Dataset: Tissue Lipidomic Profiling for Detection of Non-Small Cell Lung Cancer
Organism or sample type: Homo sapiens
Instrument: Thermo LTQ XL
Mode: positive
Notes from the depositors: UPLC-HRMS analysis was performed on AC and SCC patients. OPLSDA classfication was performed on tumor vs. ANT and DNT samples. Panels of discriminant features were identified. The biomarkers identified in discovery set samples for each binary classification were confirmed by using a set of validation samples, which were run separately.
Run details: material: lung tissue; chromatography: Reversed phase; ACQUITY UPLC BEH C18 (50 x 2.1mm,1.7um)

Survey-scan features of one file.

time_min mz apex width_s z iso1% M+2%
8.45 628.5287 3.3e6 8 - - -
8.51 541.5305 4.0e6 14 - - -
8.53 721.5727 3.3e6 10 - - -
8.53 809.5749 3.3e6 7 - - -
8.55 769.5803 4.0e6 32 - - -
8.60 628.5283 4.5e6 14 - - -
8.62 552.5273 2.5e6 9 - - -
8.66 521.5039 2.4e6 9 - - -
8.72 814.5475 3.3e6 13 - - -
8.80 785.6394 3.7e6 9 - - -
8.82 577.5097 2.7e6 13 - - -
8.85 733.5455 2.9e6 12 - - -
8.89 282.2745 3.4e6 10 - - -
8.95 769.5789 3.1e6 15 - - -
8.99 840.6256 3.4e6 16 - - -
9.03 705.5761 4.5e6 17 - - -
9.03 726.5303 4.3e6 21 - - -
9.03 751.5355 3.9e6 20 - - -
9.05 159.0390 3.7e6 12 - - -
9.10 809.5757 3.5e6 20 - - -
9.14 757.6095 3.6e6 16 - - -
9.16 783.6252 4.2e6 27 - - -
9.16 789.5357 3.8e6 6 - - -
9.16 282.2746 3.2e6 7 - - -
9.22 768.5766 4.3e6 43 - - -
9.22 774.6181 3.7e6 43 - - -
9.22 904.5781 3.4e6 6 - - -
9.22 707.5310 3.2e6 23 - - -
9.22 663.4440 2.8e6 9 - - -
9.22 185.0544 2.3e6 21 - - -
9.24 751.5345 3.1e6 6 - - -
9.26 810.6443 3.2e6 12 - - -
9.26 661.5493 3.1e6 17 - - -
9.37 783.6287 2.8e6 6 - - -
9.47 834.5897 3.3e6 8 - - -
9.51 384.3419 2.8e6 16 - - -
9.53 705.5776 4.0e6 23 - - -
9.53 760.6105 3.4e6 10 - - -
9.57 540.5281 3.9e6 8 - - -
9.59 733.5810 3.3e6 13 - - -
9.59 684.1939 3.0e6 8 - - -
9.61 735.5969 3.4e6 16 - - -
9.61 776.5956 3.3e6 14 - - -
9.65 746.5578 3.2e6 23 - - -
9.66 730.5561 4.1e6 7 - - -
9.66 799.6283 3.4e6 12 - - -
9.72 823.6291 3.8e6 10 - - -
9.72 758.5914 3.1e6 9 - - -
9.78 190.6446 2.0e6 10 - - -
9.82 812.5314 2.5e6 10 - - -
9.84 730.5567 3.1e6 19 - - -
9.88 719.5311 4.3e6 7 - - -
9.90 384.3411 2.6e6 13 - - -
9.99 185.0549 3.4e6 9 - - -
10.13 792.6164 3.2e6 19 - - -
10.21 771.5603 4.1e6 8 - - -
10.21 776.5465 3.1e6 15 - - -
10.23 798.6230 3.4e6 42 - - -
10.26 718.5310 3.0e6 8 - - -
10.26 520.5020 2.4e6 10 - - -
10.34 724.5181 3.8e6 73 - - -
10.38 719.5676 4.0e6 8 - - -
10.44 282.2756 4.0e6 96 - - -
10.46 771.5603 4.3e6 8 - - -
10.46 732.6011 3.1e6 42 - - -
10.50 840.5643 3.9e6 26 - - -
10.52 748.6032 3.9e6 27 - - -
10.54 792.5534 4.3e6 40 - - -
10.54 644.5896 3.8e6 28 - - -
10.67 798.5837 3.4e6 14 - - -
10.67 735.5975 2.6e6 9 - - -
10.69 783.5626 4.1e6 9 - - -
10.73 744.5795 4.0e6 34 - - -
10.75 721.5498 4.1e6 35 - - -
10.77 566.5633 4.4e6 16 - - -
10.77 520.5029 4.1e6 12 - - -
10.77 704.5704 3.9e6 18 - - -
10.87 686.5633 2.6e6 19 - - -
10.93 779.5691 3.9e6 21 - - -
10.95 900.6739 4.0e6 13 - - -
10.97 688.5802 2.5e6 11 - - -
10.99 849.6457 3.9e6 19 - - -
11.03 867.6560 4.0e6 19 - - -
11.13 823.6306 2.7e6 19 - - -
11.15 124.9986 2.9e6 19 - - -
11.17 788.6628 3.0e6 8 - - -
11.22 798.5885 2.8e6 14 - - -
11.24 568.5603 4.1e6 37 - - -
11.28 841.6428 4.0e6 5 - - -
11.28 520.5039 2.7e6 11 - - -
11.36 822.6278 4.3e6 11 - - -
11.36 805.6706 3.9e6 8 - - -
11.36 124.9986 3.1e6 25 - - -
11.42 788.6622 3.1e6 12 - - -
11.46 769.5480 4.2e6 5 - - -
11.50 798.6274 4.5e6 46 - - -
11.52 792.5556 3.8e6 8 - - -
11.58 282.2762 2.6e6 13 - - -
11.60 744.5462 4.2e6 48 - - -
11.62 646.5413 4.3e6 14 - - -
11.62 822.6265 3.9e6 8 - - -
11.66 788.6612 2.5e6 10 - - -
11.68 769.5482 3.6e6 27 - - -
11.68 762.6453 3.1e6 5 - - -
11.70 840.5652 2.8e6 12 - - -
11.72 520.5033 2.3e6 24 - - -
11.76 773.6134 3.3e6 7 - - -
11.80 628.5319 1.8e6 11 - - -
11.82 683.4944 4.0e6 13 - - -
11.82 792.5572 3.8e6 13 - - -
11.88 724.5193 4.1e6 21 - - -
11.88 617.5054 3.3e6 33 - - -
11.88 756.5424 3.0e6 10 - - -
11.88 782.5597 2.3e6 21 - - -
11.96 749.5824 2.6e6 21 - - -
12.00 801.6446 4.0e6 25 - - -
12.02 807.6005 3.1e6 12 - - -
12.02 663.4470 2.7e6 12 - - -
12.04 778.5694 2.0e6 8 - - -
12.06 838.6234 3.5e6 20 - - -
12.08 639.5683 4.4e6 29 - - -
12.08 744.5826 2.4e6 15 - - -
12.10 772.5777 3.3e6 15 - - -
12.12 282.2765 4.0e6 25 - - -
12.16 406.3252 3.7e6 42 - - -
12.16 130.1580 1.7e6 11 - - -
12.20 801.6745 2.7e6 14 - - -
12.24 579.5853 3.9e6 20 - - -
12.26 832.6135 4.4e6 17 - - -
12.26 782.5589 2.9e6 10 - - -
12.32 769.5485 3.6e6 14 - - -
12.32 757.5855 2.6e6 6 - - -
12.43 282.2760 3.6e6 22 - - -
12.49 203.4159 3.1e6 26 - - -
12.55 785.6459 2.6e6 13 - - -
12.57 817.6861 4.4e6 43 - - -
12.94 185.0552 3.1e6 13 - - -
13.00 759.6298 3.3e6 12 - - -
13.04 972.7225 2.9e6 9 - - -
13.12 621.5943 3.9e6 11 - - -
13.14 785.6435 3.8e6 14 - - -
13.16 662.5641 3.8e6 11 - - -
13.21 773.6437 4.2e6 50 - - -
13.21 282.2760 2.7e6 7 - - -
13.29 731.5684 4.2e6 21 - - -
13.29 811.5948 4.2e6 30 - - -
13.31 780.5804 4.5e6 43 - - -
13.31 718.5655 3.9e6 27 - - -
13.33 749.6151 4.1e6 15 - - -
13.33 782.5942 3.1e6 6 - - -
13.35 748.5766 3.3e6 17 - - -
13.37 747.6001 3.4e6 14 - - -
13.39 824.6050 3.4e6 8 - - -
13.41 753.5531 2.6e6 19 - - -
13.43 663.5676 2.9e6 13 - - -
13.47 768.5446 4.5e6 25 - - -
13.47 604.5943 4.4e6 10 - - -
13.48 818.5799 3.9e6 10 - - -
13.50 826.6581 4.0e6 15 - - -
13.50 666.6304 2.1e6 7 - - -
13.58 777.6463 3.9e6 10 - - -
13.58 823.6560 3.2e6 8 - - -
13.62 620.5908 4.1e6 9 - - -
13.70 810.6264 4.5e6 10 - - -
13.70 339.3419 3.2e6 6 - - -
13.75 894.6811 4.1e6 8 - - -
13.77 203.9189 2.5e6 9 - - -
13.85 839.6830 4.1e6 8 - - -
13.91 124.9984 4.0e6 23 - - -
13.91 802.6230 3.2e6 14 - - -
13.91 748.6112 2.9e6 9 - - -
13.99 828.6377 3.3e6 9 - - -
14.06 620.6272 4.6e6 15 - - -
14.08 658.6047 4.3e6 12 - - -
14.08 370.3514 2.6e6 9 - - -
14.10 670.6044 4.5e6 15 - - -
14.12 668.6483 3.9e6 6 - - -
14.12 847.6179 3.1e6 6 - - -
14.14 746.5624 3.5e6 8 - - -
14.14 646.6079 3.3e6 11 - - -
14.18 368.4218 3.0e6 9 - - -
14.26 922.7168 3.1e6 7 - - -
14.30 658.6433 3.2e6 7 - - -
14.32 102.1270 3.0e6 13 - - -
14.42 604.5979 3.1e6 7 - - -
14.49 274.2719 3.6e6 32 - - -
14.53 686.6379 3.0e6 7 - - -
14.59 674.6369 2.8e6 8 - - -
14.59 647.4545 2.7e6 14 - - -
14.61 130.1584 2.7e6 8 - - -
14.63 551.5007 3.8e6 10 - - -
14.63 577.5157 3.8e6 20 - - -
14.65 892.7323 3.7e6 20 - - -
14.67 874.7200 3.5e6 7 - - -
14.69 942.7455 2.9e6 6 - - -
14.71 603.5305 3.9e6 17 - - -
14.75 368.4229 3.8e6 19 - - -
14.75 790.6862 3.7e6 13 - - -
14.79 842.7171 4.5e6 14 - - -
14.79 102.1276 3.4e6 38 - - -
